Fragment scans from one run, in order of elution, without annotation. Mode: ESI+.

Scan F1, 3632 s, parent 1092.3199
264.2137=100
208.2458=99
1077.2885=97
328.1194=91
100.9930=90
427.8793=87
449.8435=84
343.0932=84
152.9215=81
351.1679=78
381.0717=77

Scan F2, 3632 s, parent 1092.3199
1043.2944=100
1057.3154=41
357.1379=29

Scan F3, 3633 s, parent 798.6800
780.7476=100
657.6676=85
184.0406=53
739.6210=37
618.6759=14
755.5782=10
657.0288=7
636.6610=6
738.7000=5
615.6718=5

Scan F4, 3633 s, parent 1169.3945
1070.8181=100
1069.8760=35
1152.1898=17
1071.8191=14
1127.4816=10
1114.8224=9
1153.0229=8
921.1826=8
832.9086=6
985.3652=5
1029.8214=5
1093.6199=5
1014.9554=5
882.4233=5
857.5096=5
780.6290=5
816.2078=5
535.8391=5
555.4995=4
558.4921=4
1134.3699=4
583.3266=4
1015.8468=4
1082.3925=4

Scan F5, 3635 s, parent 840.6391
655.6252=100
183.9964=81
780.6578=14
781.6290=6

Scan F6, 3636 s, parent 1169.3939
1069.7450=100
1070.7688=28
1068.7839=17
1151.2570=5
1013.7413=5

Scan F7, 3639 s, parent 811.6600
751.6920=100
752.6094=47
184.0578=32
750.9904=10
627.6393=6
793.7902=5

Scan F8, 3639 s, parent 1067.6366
899.4514=100
955.5134=93
843.3892=87
787.3259=18
1011.5746=17

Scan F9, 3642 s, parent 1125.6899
1067.6650=100
1107.9664=43
1106.8772=24
1065.8309=20
1021.0754=13
1064.9907=12
498.2395=12
1068.2958=7
1090.3800=7
621.4338=7
956.8640=7
1064.0607=6
1080.8936=6
327.2614=6
625.7103=5
1096.7993=5
542.4806=5
1034.8823=5
872.4877=5
521.4141=5
1052.9064=4
1048.5754=4
925.9498=4

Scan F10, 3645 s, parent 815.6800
184.0406=100
185.0258=20
797.7601=17
796.7310=13
186.0386=4

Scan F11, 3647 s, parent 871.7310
812.6969=100
853.7327=59
871.7432=54
686.6552=47
829.6565=45
811.6713=40
731.6732=36
688.6833=28
813.6750=23
835.7856=12
730.6936=11
685.7039=8
854.7822=7
828.6510=7
184.0302=7
749.7831=6
826.6638=6
633.4767=5
809.9103=5
587.5283=4

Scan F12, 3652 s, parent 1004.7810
624.5752=100
625.5562=96
986.9583=68
723.5026=37
623.6207=23
923.8198=17
629.5985=14
927.9755=13
905.7101=13
962.5347=13
810.7976=12
725.7159=11
430.3594=11
959.8007=11
695.5704=11
402.3917=10
970.0679=9
807.7610=9
928.6781=9
437.3958=9
945.0155=8
849.9521=8
829.8561=7
697.3489=7
785.6088=7
869.1356=7
809.8253=7
313.1496=6

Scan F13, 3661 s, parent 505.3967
487.5483=100
460.4006=28
488.4791=22
445.4093=19
447.3036=17
281.1502=10
486.5041=10
497.0883=10
283.1384=9
489.3097=9
459.4717=9
429.4933=8
463.5495=7
110.9554=7
121.1399=6
151.1501=6
461.3137=6
221.1281=5
311.2354=5
462.5209=5
364.4199=5
321.2914=4
417.2237=4
442.3857=4
469.5697=4
370.3964=4
441.4088=4

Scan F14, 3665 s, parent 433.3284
98.9837=100
149.0224=22
210.9489=15
208.9515=15
313.2719=6
424.7986=5

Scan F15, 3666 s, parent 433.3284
275.0822=100
289.0705=95
141.0616=71
320.8942=63
127.0879=61
322.9221=46
307.1594=32
85.1110=28
415.3568=28
293.2562=26
424.7794=25
149.0536=19
99.0803=16
318.9223=11
416.2930=8
210.9734=7
208.9675=5
313.3552=5
323.9298=4
370.2808=4

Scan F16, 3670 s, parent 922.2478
237.0518=100
311.1147=12
355.0609=12
429.1371=11
371.1532=10
207.0910=7
459.1756=6
281.1351=6
445.1490=5
607.3192=5
385.1494=5
836.8134=5

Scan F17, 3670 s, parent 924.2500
237.0779=100
238.0779=31
239.0737=17
422.2076=6
259.7461=6
801.1179=6
321.6759=5
352.6856=5

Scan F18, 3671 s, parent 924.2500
237.0432=100
238.0225=33
239.0262=27
311.0593=19
355.0580=14
207.0405=13
313.0935=10
312.0795=8
357.1025=8
431.1604=7
373.0626=6
355.9873=6
906.9199=6
446.2029=6
864.8188=5
865.8123=5
608.3682=5
682.9951=5
429.1451=5
430.1203=5
461.2268=5
445.0561=4
906.0675=4
460.1887=4

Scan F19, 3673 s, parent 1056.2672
355.0779=100
371.0285=86
356.0598=51
445.1668=47
446.1902=40
341.0572=34
341.9643=34
463.3349=33
266.9630=29
429.1478=27
281.0426=24
372.1143=24
520.2814=22
430.1497=17
504.2119=15
268.0891=15
1038.9047=14
519.3964=14
437.2361=13
282.1012=13
1039.7861=13
503.1965=10
325.0569=9
650.4971=8
998.3286=8
996.9889=7
249.0787=7
805.5090=7

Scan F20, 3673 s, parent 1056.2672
371.0859=100
355.0336=91
445.0580=72
429.1449=61
340.9928=50
281.0471=36
266.9496=25
519.0073=24
503.1398=21
324.9233=16
1039.0312=11
1038.0355=10
250.8886=8
248.9609=6
995.8066=6
505.1786=5
265.0150=5
297.0916=5

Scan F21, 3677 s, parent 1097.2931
1080.9851=100
1079.9756=96
1041.8523=50
1068.6379=40
1037.1324=34
1071.0294=33
1062.1587=33
938.7952=31
741.0057=30
771.6472=30
1031.9037=30
853.5730=29
1040.9092=29
631.6299=28
339.2327=28
809.7175=27
1082.8451=26
1062.9128=25
1066.1560=25
931.7662=25
579.8059=24
835.7507=22
581.0637=22
925.8032=22
451.2433=19
1038.1641=18
748.4971=18
844.2354=17

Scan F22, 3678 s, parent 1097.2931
1079.1503=100
1080.0176=58
825.7192=25
1036.9021=25
1037.8193=23
1067.7593=22
1068.7883=19
1080.9647=19
1064.9144=18
835.7783=17
813.6473=16
952.8280=14
841.2130=14
784.8364=13
801.8368=12
885.5844=12
782.1677=11
998.1228=11
761.5553=11
608.4390=11
1039.0360=10
770.6891=10
473.5342=10
835.0299=10
762.6327=10
703.6880=9
954.5945=9
1050.9678=9

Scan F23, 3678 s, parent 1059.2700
577.5764=100
461.2949=71
1041.9688=62
355.1652=56
372.0956=56
433.2356=54
575.5770=53
603.5596=53
371.1343=51
356.0694=47
357.1264=46
373.2048=44
446.1630=42
281.0928=41
1041.0220=35
447.1448=34
266.9804=29
445.2050=28
431.0961=28
343.1141=27
374.1420=25
341.1034=24
448.2048=23
430.1481=22
432.1166=22
463.3012=19
464.3253=19
342.0305=18

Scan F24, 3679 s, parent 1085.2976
481.2480=100
603.7717=97
459.3843=91
1067.9935=81
1067.0123=81
461.3264=78
370.9308=53
446.2513=47
605.6038=44
577.6343=41
356.1920=35
355.2887=34
520.2596=30
433.3898=29
925.1649=28
972.8019=26
429.1972=25
415.2368=23
575.7147=22
445.0693=21
339.2097=21
637.3531=20
951.1736=19
601.7796=19
787.8557=18
361.4227=18
266.8936=17
604.4962=16

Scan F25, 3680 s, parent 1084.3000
1065.9740=100
1066.9966=59
1024.4966=41
355.1185=31
826.3397=22
995.9294=21
371.2968=17
628.7340=16
1009.9985=16
341.0220=16
429.2118=16
713.2739=15
964.8777=14
744.7122=14
1026.7217=14
651.3646=14
1023.6528=13
1067.6602=13
445.1380=13
824.8065=12
494.7028=12
836.7876=12
989.9050=12
266.9641=11
734.9435=11
865.7932=11
455.2667=11
890.9592=11

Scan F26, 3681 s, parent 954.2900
237.0777=100
238.0777=20
239.0747=18

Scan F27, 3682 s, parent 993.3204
829.8796=100
493.5079=90
615.6061=48
975.8971=48
911.9403=45
797.9402=37
935.7742=31
853.8273=30
950.5823=29
775.8156=29
897.8976=24
797.1696=23
798.9602=23
604.7305=23
805.8308=23
617.6716=22
938.5520=22
919.0277=22
603.7040=21
811.1432=21
494.9690=21
884.0217=20
547.5323=20
773.7806=18
921.0771=18
931.8862=18
688.5492=17
625.0551=17

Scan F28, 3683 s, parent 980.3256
903.3342=100
600.6082=58
599.7682=33
961.9542=28
963.0962=24
429.1677=16
920.0192=13
681.3379=12
902.4382=12
770.3901=12
920.8425=11
237.1086=10
355.1399=9
311.1089=9
795.7219=9
944.3029=9
313.3240=8
919.1813=8
876.7573=8
801.2987=8
895.8418=7
936.7385=7
881.8373=7
503.0505=7
829.4635=7
697.7159=7
882.8512=6
281.0507=6

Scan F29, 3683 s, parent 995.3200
976.4097=100
905.6102=93
977.1685=75
879.6019=71
809.7930=62
921.7800=61
959.7065=56
310.2878=54
833.7096=50
935.1324=45
889.6833=44
640.6090=42
861.8053=42
831.7930=40
899.8187=39
895.7933=34
613.4323=33
888.8573=33
441.1208=33
759.8601=33
348.4217=31
880.9546=31
863.9014=26
832.6841=26
471.2548=25
778.5966=25
952.2942=24
723.9506=22

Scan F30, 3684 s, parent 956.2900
900.4531=100
899.4524=68
237.0775=42
239.0739=26
238.0794=24
844.3925=18
843.3979=15
787.3126=6
622.8994=5
240.0685=5
950.7477=5
252.1521=5
245.8586=5
329.6868=5
314.2569=5
176.9524=4
90.0425=4

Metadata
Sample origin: Mus musculus
MS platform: LTQ Orbitrap Velos
Study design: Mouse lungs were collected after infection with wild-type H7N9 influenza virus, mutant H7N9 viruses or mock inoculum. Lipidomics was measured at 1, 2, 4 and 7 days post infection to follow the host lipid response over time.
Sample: time: 7 days; material: lung; method: lipidomics LC-MS/MS positive mode, LTQ Orbitrap Velos
Project: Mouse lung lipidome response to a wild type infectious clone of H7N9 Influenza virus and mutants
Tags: omics, lipidomics, H7N9
MassIVE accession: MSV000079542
